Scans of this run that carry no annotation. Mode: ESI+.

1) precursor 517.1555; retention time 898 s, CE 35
> [163.081,100]
> [307.126,9]
> [324.277,8]
> [325.019,43]

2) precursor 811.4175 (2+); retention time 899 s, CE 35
> [308.138,4]
> [666.522,13]
> [680.231,50]
> [681.043,17]
> [723.128,14]
> [736.800,100]
> [737.490,34]
> [788.396,15]
> [789.121,7]
> [793.873,12]
> [802.019,6]
> [1065.454,7]
> [1066.467,8]
> [1164.585,7]
> [1165.508,17]
> [1166.505,6]
> [1221.517,4]
> [1222.480,7]

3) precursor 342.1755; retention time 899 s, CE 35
> [117.136,27]
> [127.131,7]
> [163.044,100]
> [180.085,52]
> [273.987,5]
> [324.245,8]
> [324.935,7]

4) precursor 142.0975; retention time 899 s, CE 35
> [69.028,4]
> [71.927,4]
> [79.084,4]
> [83.079,4]
> [84.089,10]
> [98.093,98]
> [100.085,22]
> [101.018,3]
> [124.136,100]
> [125.025,22]
> [127.948,7]

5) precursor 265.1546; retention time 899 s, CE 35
> [163.007,100]

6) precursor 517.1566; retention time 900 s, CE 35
> [163.085,100]
> [307.178,7]
> [324.370,11]
> [325.035,41]

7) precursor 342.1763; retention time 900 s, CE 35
> [127.107,5]
> [162.956,100]
> [180.144,52]
> [274.021,4]
> [324.157,8]
> [324.816,8]

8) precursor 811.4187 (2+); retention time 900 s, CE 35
> [666.107,13]
> [680.144,42]
> [680.979,9]
> [722.726,11]
> [736.650,100]
> [737.480,14]
> [788.193,18]
> [793.235,8]
> [794.089,5]
> [801.702,4]
> [994.345,3]
> [1065.465,6]
> [1066.458,5]
> [1164.487,13]
> [1165.525,10]
> [1166.501,3]
> [1221.528,5]
> [1222.542,5]

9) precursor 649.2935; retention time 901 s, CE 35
> [310.337,6]
> [311.238,13]
> [439.657,6]
> [484.075,14]
> [487.216,13]
> [488.675,8]
> [501.119,15]
> [502.044,8]
> [528.345,8]
> [529.243,5]
> [559.029,7]
> [574.146,11]
> [595.165,9]
> [613.056,43]
> [621.638,6]
> [627.373,5]
> [630.995,100]
> [631.733,5]

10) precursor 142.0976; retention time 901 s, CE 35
> [83.087,4]
> [98.018,100]
> [113.919,12]
> [124.049,53]
> [125.100,23]
> [126.898,4]

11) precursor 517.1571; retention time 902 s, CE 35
> [163.073,100]
> [307.073,9]
> [324.153,4]
> [324.844,48]

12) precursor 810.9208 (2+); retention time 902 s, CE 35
> [665.809,5]
> [666.498,7]
> [680.066,46]
> [680.983,6]
> [722.590,11]
> [727.666,4]
> [736.559,100]
> [737.433,11]
> [788.050,18]
> [793.193,5]
> [794.040,4]
> [994.516,4]
> [1065.468,7]
> [1066.467,5]
> [1164.459,15]
> [1165.532,9]
> [1221.521,7]
> [1222.567,3]

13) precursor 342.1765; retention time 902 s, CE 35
> [117.054,34]
> [127.093,7]
> [163.037,100]
> [180.128,54]
> [274.133,4]
> [324.687,14]

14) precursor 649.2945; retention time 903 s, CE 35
> [264.266,10]
> [466.237,12]
> [469.052,14]
> [484.297,8]
> [487.208,9]
> [502.189,13]
> [516.174,7]
> [520.142,9]
> [528.278,6]
> [529.126,16]
> [536.470,14]
> [551.251,9]
> [565.268,7]
> [577.077,9]
> [594.960,13]
> [613.173,51]
> [631.097,100]
> [632.228,19]

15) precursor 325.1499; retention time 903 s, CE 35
> [163.119,3]
> [213.107,4]
> [268.186,27]
> [269.271,100]
> [282.036,4]
> [307.204,4]
> [316.055,17]
> [316.879,4]

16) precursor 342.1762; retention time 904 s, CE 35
> [117.112,27]
> [162.941,100]
> [180.160,50]
> [274.091,5]
> [324.141,3]
> [324.866,11]

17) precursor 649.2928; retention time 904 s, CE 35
> [263.940,7]
> [311.146,8]
> [393.887,5]
> [447.673,5]
> [483.412,10]
> [484.062,7]
> [486.827,19]
> [502.217,15]
> [517.071,13]
> [527.872,7]
> [536.353,9]
> [551.171,8]
> [577.173,6]
> [595.206,5]
> [600.051,20]
> [613.221,61]
> [631.132,100]
> [632.457,11]

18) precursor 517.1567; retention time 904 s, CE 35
> [163.064,100]
> [307.101,6]
> [324.199,7]
> [324.866,44]

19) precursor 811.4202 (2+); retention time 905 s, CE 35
> [666.180,13]
> [666.861,5]
> [680.371,63]
> [722.841,14]
> [723.617,4]
> [727.906,5]
> [736.779,100]
> [737.544,28]
> [788.522,24]
> [793.332,6]
> [794.120,8]
> [802.090,6]
> [1065.472,6]
> [1066.532,5]
> [1164.435,7]
> [1165.511,21]
> [1166.422,5]
> [1222.529,8]

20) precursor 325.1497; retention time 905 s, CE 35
> [213.116,3]
> [268.182,37]
> [269.241,100]
> [282.150,3]
> [288.995,3]
> [306.764,3]
> [315.976,15]
> [316.762,2]

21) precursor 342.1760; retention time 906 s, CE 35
> [117.152,30]
> [127.154,7]
> [162.934,100]
> [180.038,49]
> [274.145,8]
> [324.678,16]

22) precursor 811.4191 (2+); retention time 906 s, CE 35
> [666.186,14]
> [680.207,49]
> [680.979,12]
> [722.751,14]
> [723.503,5]
> [727.860,4]
> [736.283,23]
> [736.980,100]
> [788.276,19]
> [788.929,6]
> [793.544,9]
> [1065.383,4]
> [1066.398,9]
> [1164.475,11]
> [1165.513,17]
> [1166.532,5]
> [1221.612,5]
> [1222.594,6]

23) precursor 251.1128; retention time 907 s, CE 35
> [114.057,10]
> [116.988,15]
> [130.092,9]
> [135.144,5]
> [145.178,7]
> [175.189,22]
> [178.877,6]
> [181.150,5]
> [192.161,9]
> [195.019,9]
> [205.108,10]
> [209.259,6]
> [223.101,19]
> [227.865,6]
> [230.197,5]
> [233.009,49]
> [234.197,100]
> [243.082,23]

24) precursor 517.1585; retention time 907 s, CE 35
> [163.116,100]
> [307.178,5]
> [324.801,51]
> [348.916,5]
> [369.181,3]
> [498.313,4]
> [499.171,9]
> [500.110,2]
> [507.560,11]
> [508.426,4]

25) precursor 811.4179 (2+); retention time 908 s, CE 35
> [308.302,2]
> [665.826,3]
> [666.541,10]
> [680.271,35]
> [680.938,11]
> [723.041,10]
> [728.192,4]
> [736.949,100]
> [737.911,5]
> [788.546,13]
> [793.924,8]
> [802.179,3]
> [1065.447,2]
> [1066.506,5]
> [1164.437,6]
> [1165.552,15]
> [1166.468,6]
> [1222.560,7]

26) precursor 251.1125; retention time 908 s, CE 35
> [114.028,8]
> [117.082,31]
> [135.146,7]
> [163.188,11]
> [175.055,18]
> [182.025,10]
> [185.120,11]
> [195.050,13]
> [205.018,21]
> [213.101,17]
> [215.138,13]
> [223.221,8]
> [233.113,42]
> [234.050,100]
> [235.076,6]
> [240.244,8]
> [242.109,60]
> [242.904,39]

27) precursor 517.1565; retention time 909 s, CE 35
> [163.084,100]
> [249.133,5]
> [307.116,10]
> [324.761,51]
> [349.147,4]
> [355.259,5]
> [419.807,3]
> [429.893,2]
> [457.245,3]
> [459.719,4]
> [466.504,3]
> [474.264,4]
> [477.567,3]
> [498.397,7]
> [499.340,10]
> [501.747,6]
> [507.542,12]
> [508.447,4]

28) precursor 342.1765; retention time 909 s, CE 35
> [127.051,4]
> [163.078,100]
> [180.177,45]
> [216.142,12]
> [267.311,6]
> [270.236,4]
> [274.138,81]
> [300.007,6]
> [301.000,8]
> [307.904,9]
> [311.371,4]
> [317.199,7]
> [324.162,53]
> [325.010,6]
> [329.217,7]
> [330.328,11]
> [332.685,27]
> [333.355,21]

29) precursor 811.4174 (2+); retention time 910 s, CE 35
> [666.247,12]
> [667.002,5]
> [680.222,57]
> [680.998,15]
> [722.751,13]
> [723.574,6]
> [728.235,5]
> [736.777,100]
> [737.454,42]
> [788.540,25]
> [793.581,10]
> [1065.397,5]
> [1066.447,9]
> [1164.511,7]
> [1165.506,22]
> [1166.522,6]
> [1221.416,5]
> [1222.497,7]

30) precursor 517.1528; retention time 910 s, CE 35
> [163.061,100]
> [307.110,7]
> [324.272,11]
> [324.934,41]
> [355.088,5]
> [385.288,7]
> [397.084,10]
> [398.478,5]
> [452.883,5]
> [463.036,5]
> [473.999,5]
> [481.212,4]
> [482.253,8]
> [498.573,8]
> [499.388,12]
> [500.700,6]
> [505.318,10]
> [507.957,12]

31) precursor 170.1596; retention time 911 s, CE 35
> [109.108,16]
> [119.120,6]
> [129.067,18]
> [141.958,4]
> [152.136,22]
> [153.145,100]
> [163.211,3]
> [163.924,9]

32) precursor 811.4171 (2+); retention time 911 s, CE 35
> [666.340,15]
> [680.240,53]
> [680.933,12]
> [722.960,13]
> [727.682,4]
> [736.758,100]
> [737.484,33]
> [788.562,22]
> [794.011,5]
> [802.185,4]
> [995.478,5]
> [1065.632,5]
> [1066.435,7]
> [1164.648,8]
> [1165.533,14]
> [1166.505,5]
> [1221.495,3]
> [1222.583,8]

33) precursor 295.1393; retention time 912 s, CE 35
> [129.153,5]
> [215.141,4]
> [224.064,6]
> [229.192,4]
> [233.219,4]
> [236.911,5]
> [243.055,9]
> [249.080,100]
> [250.063,45]
> [251.273,6]
> [254.065,4]
> [257.184,4]
> [263.218,4]
> [266.964,8]
> [274.004,5]
> [277.206,32]
> [286.279,35]
> [288.944,6]

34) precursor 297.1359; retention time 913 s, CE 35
> [163.087,12]
> [164.135,9]
> [165.166,48]
> [195.084,100]
> [197.008,11]
> [222.087,9]
> [237.017,8]
> [246.794,4]
> [251.093,16]
> [253.781,11]
> [267.247,11]
> [271.309,10]
> [273.910,5]
> [280.231,69]
> [284.803,8]
> [289.158,19]
> [293.266,7]
> [295.305,3]

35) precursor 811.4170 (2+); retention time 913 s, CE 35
> [666.206,9]
> [680.238,42]
> [680.999,13]
> [723.126,11]
> [728.046,5]
> [736.953,100]
> [737.893,6]
> [788.552,18]
> [793.270,5]
> [794.057,5]
> [802.203,3]
> [1065.528,3]
> [1066.417,4]
> [1164.485,5]
> [1165.516,15]
> [1166.570,6]
> [1222.542,6]
> [1223.640,3]

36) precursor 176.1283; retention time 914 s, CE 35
> [87.029,3]
> [130.096,28]
> [135.047,4]
> [158.056,46]
> [159.041,100]

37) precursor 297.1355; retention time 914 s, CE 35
> [163.124,14]
> [165.155,45]
> [189.125,7]
> [195.059,100]
> [197.093,8]
> [233.193,4]
> [237.172,13]
> [244.280,8]
> [250.939,13]
> [253.903,12]
> [258.875,5]
> [267.093,7]
> [269.164,5]
> [271.328,40]
> [280.778,7]
> [285.239,6]
> [289.262,11]
> [293.118,7]

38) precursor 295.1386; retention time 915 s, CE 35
> [193.249,7]
> [225.900,5]
> [231.278,10]
> [232.262,6]
> [245.747,7]
> [249.067,100]
> [250.151,30]
> [250.935,5]
> [255.876,7]
> [260.203,5]
> [263.332,4]
> [267.271,13]
> [275.076,5]
> [276.962,64]
> [278.076,15]
> [280.735,6]
> [283.259,4]
> [287.256,9]

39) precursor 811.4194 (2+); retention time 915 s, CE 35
> [666.335,13]
> [680.240,45]
> [680.976,11]
> [722.900,12]
> [727.661,2]
> [728.344,2]
> [736.942,100]
> [737.877,3]
> [788.571,18]
> [793.250,4]
> [794.088,7]
> [995.414,3]
> [1065.427,4]
> [1066.433,6]
> [1164.645,10]
> [1165.552,14]
> [1166.523,4]
> [1222.589,7]

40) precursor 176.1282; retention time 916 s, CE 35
> [130.131,59]
> [134.898,8]
> [157.984,100]
> [158.980,92]

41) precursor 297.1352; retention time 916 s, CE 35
> [163.163,4]
> [165.155,10]
> [195.095,21]
> [197.159,3]
> [237.292,3]
> [251.166,3]
> [253.844,2]
> [261.039,3]
> [266.834,2]
> [270.699,100]
> [281.352,2]
> [289.208,8]
> [293.240,4]

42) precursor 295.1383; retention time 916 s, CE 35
> [128.989,3]
> [182.227,3]
> [212.257,3]
> [229.097,4]
> [233.153,3]
> [249.051,100]
> [250.144,12]
> [252.111,3]
> [258.250,7]
> [267.195,7]
> [272.234,3]
> [273.016,3]
> [277.247,35]
> [278.114,5]
> [279.806,5]
> [286.027,17]
> [286.813,6]
> [288.899,4]

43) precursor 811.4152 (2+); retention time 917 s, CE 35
> [666.542,11]
> [679.755,9]
> [680.534,54]
> [722.841,12]
> [723.612,4]
> [728.570,4]
> [736.485,25]
> [737.148,100]
> [788.473,22]
> [793.350,7]
> [793.971,8]
> [994.547,4]
> [1065.450,4]
> [1066.466,7]
> [1164.512,7]
> [1165.536,17]
> [1166.511,5]
> [1222.559,7]

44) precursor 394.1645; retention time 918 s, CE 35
> [162.029,10]
> [230.108,2]
> [248.049,41]
> [265.081,100]
> [319.161,11]
> [376.176,2]

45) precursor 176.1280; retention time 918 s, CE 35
> [130.095,52]
> [135.084,10]
> [149.117,5]
> [158.001,100]
> [159.121,41]

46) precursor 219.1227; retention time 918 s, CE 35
> [161.131,4]
> [163.060,4]
> [170.860,3]
> [173.045,100]
> [175.111,4]
> [177.073,14]
> [183.059,3]
> [188.215,3]
> [190.054,5]
> [191.049,11]
> [201.071,32]
> [203.055,8]
> [213.816,5]

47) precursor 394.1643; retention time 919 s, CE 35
> [162.133,10]
> [230.027,4]
> [248.155,40]
> [265.093,100]
> [319.235,11]
> [376.209,3]

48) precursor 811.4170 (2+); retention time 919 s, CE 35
> [666.217,12]
> [666.977,5]
> [679.905,13]
> [680.537,44]
> [722.781,13]
> [723.510,4]
> [728.025,5]
> [736.754,100]
> [737.394,25]
> [738.002,7]
> [788.351,17]
> [788.994,8]
> [793.648,10]
> [1066.362,9]
> [1164.442,7]
> [1165.523,18]
> [1166.497,6]
> [1222.475,8]

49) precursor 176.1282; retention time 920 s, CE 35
> [120.113,3]
> [130.086,66]
> [135.093,11]
> [149.095,6]
> [152.117,2]
> [153.093,2]
> [158.015,100]
> [159.072,25]
> [166.820,2]

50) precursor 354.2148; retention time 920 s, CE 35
> [163.197,10]
> [258.186,3]
> [267.163,3]
> [299.156,3]
> [325.079,2]
> [331.326,2]
> [336.248,12]
> [337.044,2]
> [345.669,100]
> [346.323,16]

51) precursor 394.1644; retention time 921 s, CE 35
> [162.042,8]
> [230.113,4]
> [248.022,39]
> [265.097,100]
> [319.131,9]
> [376.191,2]

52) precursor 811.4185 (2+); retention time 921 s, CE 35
> [666.243,14]
> [666.865,4]
> [680.247,57]
> [681.072,18]
> [722.972,16]
> [727.891,4]
> [736.756,100]
> [737.552,38]
> [788.523,30]
> [793.238,5]
> [794.028,9]
> [802.098,5]
> [1066.444,6]
> [1164.477,9]
> [1165.454,22]
> [1166.499,7]
> [1222.497,9]
> [1223.666,4]

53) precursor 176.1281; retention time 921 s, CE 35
> [130.079,68]
> [149.157,5]
> [158.001,100]
> [159.107,17]

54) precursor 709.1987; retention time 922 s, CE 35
> [279.336,21]
> [296.901,13]
> [324.869,17]
> [337.187,29]
> [353.411,43]
> [355.140,79]
> [471.207,17]
> [499.182,41]
> [516.889,77]
> [524.078,19]
> [613.968,19]
> [616.216,12]
> [634.476,43]
> [645.668,14]
> [677.336,11]
> [680.629,28]
> [690.284,58]
> [691.346,100]

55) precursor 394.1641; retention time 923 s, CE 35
> [162.080,7]
> [230.112,6]
> [248.001,39]
> [265.203,100]
> [319.128,10]

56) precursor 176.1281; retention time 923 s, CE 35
> [130.166,59]
> [135.089,8]
> [146.186,2]
> [149.057,10]
> [158.012,100]
> [159.103,16]

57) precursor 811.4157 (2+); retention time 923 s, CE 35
> [666.237,12]
> [680.211,40]
> [680.998,13]
> [722.895,15]
> [728.251,4]
> [736.523,23]
> [737.170,100]
> [788.286,15]
> [789.002,8]
> [793.630,12]
> [995.407,3]
> [1065.453,4]
> [1066.471,8]
> [1164.502,7]
> [1165.532,18]
> [1166.521,6]
> [1222.493,8]
> [1223.471,3]

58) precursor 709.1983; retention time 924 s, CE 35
> [337.207,25]
> [354.657,55]
> [355.363,15]
> [457.292,14]
> [499.169,77]
> [500.374,23]
> [514.813,19]
> [516.910,60]
> [524.104,24]
> [555.351,14]
> [612.469,18]
> [633.908,34]
> [634.590,80]
> [662.523,14]
> [663.319,14]
> [680.696,23]
> [690.611,100]
> [691.379,71]

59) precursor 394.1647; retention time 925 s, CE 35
> [162.104,6]
> [230.183,7]
> [247.244,4]
> [248.077,36]
> [265.121,100]
> [319.186,10]
> [376.116,2]

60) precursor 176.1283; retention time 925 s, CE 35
> [121.061,5]
> [130.150,62]
> [135.041,9]
> [144.006,2]
> [146.084,5]
> [149.087,15]
> [153.109,2]
> [157.973,100]
> [159.081,11]

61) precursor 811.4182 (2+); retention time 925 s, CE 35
> [456.325,3]
> [665.772,4]
> [666.493,15]
> [680.363,65]
> [722.798,16]
> [723.464,4]
> [728.081,9]
> [736.835,100]
> [737.538,25]
> [788.461,25]
> [793.591,8]
> [1065.514,3]
> [1066.530,8]
> [1164.479,9]
> [1165.498,18]
> [1166.480,5]
> [1222.545,9]
> [1223.519,4]

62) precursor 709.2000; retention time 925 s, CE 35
> [336.880,16]
> [353.304,11]
> [354.685,83]
> [490.843,10]
> [499.125,69]
> [505.893,13]
> [516.899,100]
> [524.183,17]
> [535.164,13]
> [549.021,8]
> [613.060,7]
> [633.364,24]
> [634.403,47]
> [648.868,8]
> [662.034,8]
> [690.729,93]
> [691.558,15]
> [692.239,11]

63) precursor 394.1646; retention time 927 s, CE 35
> [162.124,6]
> [230.166,6]
> [248.185,36]
> [265.044,100]
> [319.182,10]
> [376.139,3]

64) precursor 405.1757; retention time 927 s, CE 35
> [229.143,14]
> [240.136,16]
> [243.142,34]
> [271.301,13]
> [310.098,29]
> [319.749,13]
> [325.114,23]
> [331.217,18]
> [332.223,11]
> [340.706,34]
> [348.254,16]
> [359.047,13]
> [360.171,23]
> [370.455,20]
> [375.758,19]
> [387.094,49]
> [388.157,100]
> [396.063,18]

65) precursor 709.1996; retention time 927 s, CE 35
> [279.250,13]
> [337.304,34]
> [343.017,19]
> [355.024,100]
> [473.237,12]
> [499.182,94]
> [507.296,14]
> [516.013,11]
> [517.108,70]
> [633.304,28]
> [634.404,34]
> [635.294,20]
> [690.576,87]
> [691.442,56]
> [692.395,17]
> [697.287,12]
> [699.634,10]
> [700.800,10]

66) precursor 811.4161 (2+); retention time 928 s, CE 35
> [666.220,12]
> [680.250,46]
> [680.933,15]
> [722.771,13]
> [723.565,4]
> [736.776,100]
> [737.479,39]
> [788.404,18]
> [789.163,9]
> [793.302,5]
> [794.087,10]
> [802.035,4]
> [1065.492,5]
> [1066.456,8]
> [1164.629,8]
> [1165.583,17]
> [1166.562,6]
> [1222.588,10]

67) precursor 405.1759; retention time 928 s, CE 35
> [243.108,15]
> [270.960,14]
> [280.945,11]
> [307.259,10]
> [314.974,12]
> [326.986,9]
> [331.847,14]
> [340.747,9]
> [345.358,18]
> [350.952,9]
> [359.063,22]
> [361.197,17]
> [370.122,10]
> [372.152,27]
> [373.246,16]
> [387.240,100]
> [388.175,18]
> [396.268,28]

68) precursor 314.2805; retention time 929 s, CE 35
> [129.131,2]
> [222.229,7]
> [226.239,9]
> [239.175,4]
> [240.216,18]
> [243.172,2]
> [257.317,10]
> [279.324,6]
> [297.315,100]

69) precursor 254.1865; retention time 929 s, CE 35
> [95.204,3]
> [112.192,6]
> [218.275,6]
> [236.193,100]

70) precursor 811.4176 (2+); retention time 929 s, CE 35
> [666.239,11]
> [667.060,4]
> [679.792,9]
> [680.505,52]
> [722.816,11]
> [723.436,6]
> [728.056,6]
> [736.795,100]
> [737.549,23]
> [788.256,14]
> [788.954,8]
> [793.638,11]
> [802.085,4]
> [1066.443,7]
> [1164.454,9]
> [1165.570,18]
> [1166.620,5]
> [1222.538,8]

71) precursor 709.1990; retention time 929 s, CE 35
> [283.114,12]
> [337.015,29]
> [354.900,66]
> [443.136,22]
> [499.128,100]
> [516.770,41]
> [534.702,16]
> [628.229,39]
> [633.878,24]
> [634.498,44]
> [636.896,25]
> [637.567,13]
> [638.382,19]
> [647.759,20]
> [670.879,15]
> [690.472,77]
> [691.414,74]
> [692.388,17]

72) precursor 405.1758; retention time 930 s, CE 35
> [193.033,13]
> [243.201,27]
> [297.274,30]
> [315.221,16]
> [339.746,17]
> [343.046,28]
> [345.211,35]
> [349.992,69]
> [359.137,46]
> [362.373,17]
> [363.895,36]
> [369.195,47]
> [375.211,12]
> [387.105,90]
> [387.835,100]
> [389.385,52]
> [395.794,69]
> [396.863,28]

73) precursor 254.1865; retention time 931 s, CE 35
> [95.192,3]
> [112.144,7]
> [218.154,8]
> [236.242,100]
> [245.652,3]

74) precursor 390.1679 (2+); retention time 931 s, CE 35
> [130.114,4]
> [265.749,4]
> [317.190,13]
> [325.721,100]
> [352.790,28]
> [358.841,3]
> [381.126,2]
> [381.784,5]
> [504.204,16]
> [650.290,3]

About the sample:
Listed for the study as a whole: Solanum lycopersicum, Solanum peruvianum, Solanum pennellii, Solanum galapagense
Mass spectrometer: LTQ-FT (Thermo Fisher Scientific)
Sample: organism: Solanum pennellii; tissue: fruit; cultivar: LA0716
Project: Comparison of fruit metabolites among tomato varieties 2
